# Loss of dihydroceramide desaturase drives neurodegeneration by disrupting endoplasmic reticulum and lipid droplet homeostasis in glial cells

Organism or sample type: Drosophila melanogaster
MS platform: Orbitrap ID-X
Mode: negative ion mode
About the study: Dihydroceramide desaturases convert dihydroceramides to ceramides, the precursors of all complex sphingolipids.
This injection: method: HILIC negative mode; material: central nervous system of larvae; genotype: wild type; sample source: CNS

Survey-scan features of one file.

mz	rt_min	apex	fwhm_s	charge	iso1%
135.943	1.70	9.2e3	18	-	-
133.041	1.70	8.7e3	23	-	-
136.943	1.70	7.9e3	14	-	-
157.123	1.70	7.6e3	7	-	-
132.020	1.70	7.3e3	16	-	-
339.200	1.70	6.7e3	23	1	18
145.050	1.70	6.6e3	16	-	-
144.057	1.70	6.3e3	14	-	-
137.035	1.70	6.2e3	25	-	-
248.080	1.70	6.0e3	21	-	-
129.055	1.70	5.3e3	16	-	-
84.009	1.70	5.0e3	13	-	-
239.140	1.70	4.4e3	18	-	-
132.056	1.70	4.2e3	16	-	-
163.026	1.70	3.7e3	9	-	-
139.051	1.70	3.5e3	18	-	-
629.469	1.70	3.5e3	7	-	-
241.996	1.70	3.4e3	13	-	-
160.015	1.70	3.3e3	20	-	-
164.046	1.70	2.5e3	18	-	-
155.036	1.70	2.2e3	25	-	-
172.051	1.70	2.2e3	27	-	-
199.007	1.70	2.0e3	13	-	-
140.046	1.70	2.0e3	29	-	-
140.025	1.70	2.0e3	27	-	-
168.020	1.70	2.0e3	16	-	-
98.025	1.73	2.4e4	84	-	-
116.025	1.73	2.4e4	22	-	-
112.984	1.73	2.4e4	11	1	9
237.125	1.73	1.9e4	16	1	13
137.940	1.73	1.9e4	16	-	-
117.929	1.73	1.8e4	18	-	-
311.169	1.73	1.6e4	18	-	-
141.021	1.73	1.6e4	22	1	7
96.970	1.73	1.4e4	11	-	-
130.041	1.73	1.3e4	20	-	-
288.779	1.73	1.1e4	13	-	-
148.051	1.73	1.1e4	9	-	-
120.057	1.73	1.0e4	20	-	-
103.004	1.73	9.9e3	11	-	-
96.009	1.73	8.8e3	98	-	-
297.153	1.73	8.4e3	18	-	-
112.004	1.73	8.2e3	20	-	-
136.051	1.73	7.5e3	29	-	-
162.031	1.73	7.2e3	14	-	-
181.052	1.73	6.9e3	23	-	-
115.040	1.73	6.8e3	12	-	-
109.942	1.73	6.7e3	11	-	-
110.940	1.73	6.6e3	13	-	-
109.041	1.73	6.3e3	11	-	-
90.009	1.73	5.7e3	29	-	-
87.045	1.73	5.6e3	11	-	-
143.036	1.73	5.6e3	16	-	-
118.927	1.73	5.5e3	21	-	-
98.967	1.73	5.3e3	12	-	-
119.024	1.73	5.2e3	21	-	-
99.925	1.73	4.9e3	20	-	-
277.129	1.73	4.8e3	16	-	-
162.067	1.73	4.8e3	7	-	-
121.039	1.73	4.7e3	56	-	-
215.093	1.73	4.5e3	12	-	-
199.061	1.73	4.4e3	7	-	-
108.020	1.73	4.4e3	14	-	-
107.024	1.73	4.3e3	23	-	-
170.082	1.73	4.2e3	11	-	-
72.993	1.73	4.2e3	21	-	-
135.056	1.73	4.0e3	20	-	-
259.119	1.73	3.9e3	20	-	-
176.046	1.73	3.7e3	20	-	-
94.005	1.73	3.7e3	25	-	-
290.776	1.73	3.6e3	9	-	-
160.052	1.73	3.5e3	21	-	-
265.148	1.73	3.5e3	7	-	-
131.035	1.73	3.4e3	47	-	-
173.046	1.73	3.3e3	21	-	-
151.051	1.73	3.3e3	9	-	-
245.103	1.73	3.2e3	18	-	-
134.072	1.73	3.0e3	7	-	-
149.035	1.73	3.0e3	16	-	-
187.061	1.73	3.0e3	16	-	-
241.072	1.73	2.9e3	16	-	-
87.003	1.73	2.8e3	21	-	-
231.088	1.73	2.7e3	9	-	-
100.926	1.73	2.7e3	7	-	-
111.937	1.73	2.7e3	12	-	-
184.051	1.73	2.6e3	41	-	-
167.046	1.73	2.5e3	18	-	-
92.033	1.73	2.5e3	14	-	-
271.119	1.73	2.3e3	23	-	-
227.092	1.73	2.2e3	34	-	-
182.036	1.73	2.1e3	29	-	-
236.105	1.73	2.1e3	7	-	-
217.072	1.73	2.0e3	18	-	-
289.129	1.73	2.0e3	16	-	-
243.160	1.73	1.9e3	11	-	-
165.067	1.73	1.9e3	85	-	-
133.991	1.73	1.8e3	13	-	-
95.025	1.76	1.8e4	40	-	-
106.041	1.76	1.6e4	20	-	-
68.013	1.76	1.4e4	12	-	-
85.004	1.76	1.0e4	12	-	-
118.041	1.76	7.7e3	14	-	-
714.510	1.76	7.2e3	14	-	-
122.025	1.76	7.0e3	11	-	-
142.041	1.76	5.8e3	21	-	-
238.109	1.76	5.2e3	25	-	-
183.068	1.76	4.8e3	12	-	-
162.982	1.76	4.3e3	23	-	-
141.030	1.76	4.3e3	16	-	-
156.066	1.76	4.2e3	11	-	-
122.036	1.76	4.1e3	23	-	-
101.024	1.76	3.9e3	12	-	-
201.077	1.76	3.6e3	9	-	-
68.996	1.76	3.1e3	12	-	-
145.040	1.76	3.1e3	16	-	-
131.036	1.76	3.1e3	18	-	-
138.030	1.76	3.0e3	16	-	-
135.020	1.76	2.9e3	25	-	-
174.067	1.76	2.9e3	14	-	-
170.036	1.76	2.6e3	20	-	-
161.035	1.76	2.3e3	30	-	-
113.061	1.76	2.3e3	34	-	-
182.047	1.76	2.1e3	20	-	-
139.051	1.79	1.5e4	9	-	-
172.063	1.79	1.5e4	5	-	-
94.980	1.79	1.2e4	5	-	-
173.495	1.79	1.1e4	18	-	-
73.029	1.79	9.0e3	7	-	-
71.013	1.79	7.0e3	9	-	-
186.113	1.79	7.0e3	11	-	-
138.019	1.79	6.5e3	12	-	-
94.030	1.79	6.5e3	11	-	-
130.050	1.79	5.3e3	9	-	-
123.020	1.79	4.9e3	12	-	-
144.045	1.79	4.9e3	5	-	-
147.066	1.79	4.7e3	9	-	-
190.073	1.79	4.6e3	14	-	-
152.046	1.79	4.3e3	9	-	-
178.062	1.79	4.1e3	9	-	-
108.045	1.79	4.0e3	12	-	-
143.071	1.79	3.9e3	12	-	-
173.045	1.79	3.7e3	12	-	-
150.067	1.79	3.5e3	12	-	-
158.047	1.79	3.1e3	14	-	-
147.056	1.79	2.9e3	40	-	-
84.020	1.79	2.7e3	16	-	-
153.067	1.79	2.6e3	25	-	-
175.061	1.79	2.3e3	16	-	-
150.031	1.79	2.3e3	34	-	-
124.051	1.79	2.2e3	58	-	-
140.035	1.79	1.9e3	36	-	-
161.082	1.79	1.7e3	18	-	-
173.494	1.82	2.4e4	12	-	-
91.028	1.82	1.9e4	5	-	-
103.039	1.82	1.8e4	7	-	-
85.029	1.82	1.5e4	91	-	-
160.061	1.82	1.2e4	9	-	-
125.035	1.82	1.2e4	9	-	-
99.009	1.82	9.8e3	9	-	-
74.991	1.82	9.4e3	9	-	-
130.931	1.82	8.8e3	12	-	-
116.035	1.82	7.6e3	16	-	-
187.109	1.82	7.4e3	7	-	-
134.045	1.82	6.4e3	9	-	-
133.050	1.82	4.7e3	9	-	-
101.061	1.82	4.5e3	11	-	-
110.036	1.82	4.2e3	9	-	-
160.040	1.82	4.1e3	7	-	-
96.960	1.82	3.7e3	14	-	-
119.034	1.82	3.5e3	9	-	-
131.071	1.82	3.3e3	12	-	-
86.025	1.82	3.0e3	16	-	-
171.032	1.82	3.0e3	27	-	-
155.046	1.82	2.5e3	29	-	-
257.140	1.82	2.5e3	7	-	-
283.259	1.85	2.1e4	7	1	10
191.020	1.85	1.9e4	7	-	-
155.008	1.85	1.2e4	12	-	-
114.019	1.85	8.2e3	9	-	-
76.969	1.85	6.7e3	14	-	-
143.107	1.85	5.9e3	9	-	-
110.940	1.85	5.8e3	12	-	-
201.113	1.85	5.6e3	11	-	-
92.021	1.85	5.2e3	9	-	-
393.060	1.85	4.8e3	7	-	-
142.051	1.85	4.6e3	23	-	-
189.077	1.85	4.5e3	18	-	-
146.046	1.85	4.4e3	9	-	-
135.045	1.85	4.3e3	20	-	-
114.056	1.85	4.3e3	12	-	-
161.046	1.85	4.2e3	29	-	-
155.002	1.85	4.1e3	18	-	-
111.056	1.85	3.5e3	14	-	-
112.040	1.85	3.4e3	12	-	-
102.020	1.85	3.4e3	18	-	-
127.051	1.85	3.2e3	43	-	-
95.980	1.88	2.2e4	69	1	13
171.066	1.88	2.0e4	11	-	-
96.977	1.88	1.3e4	11	-	-
136.943	1.88	9.4e3	42	-	-
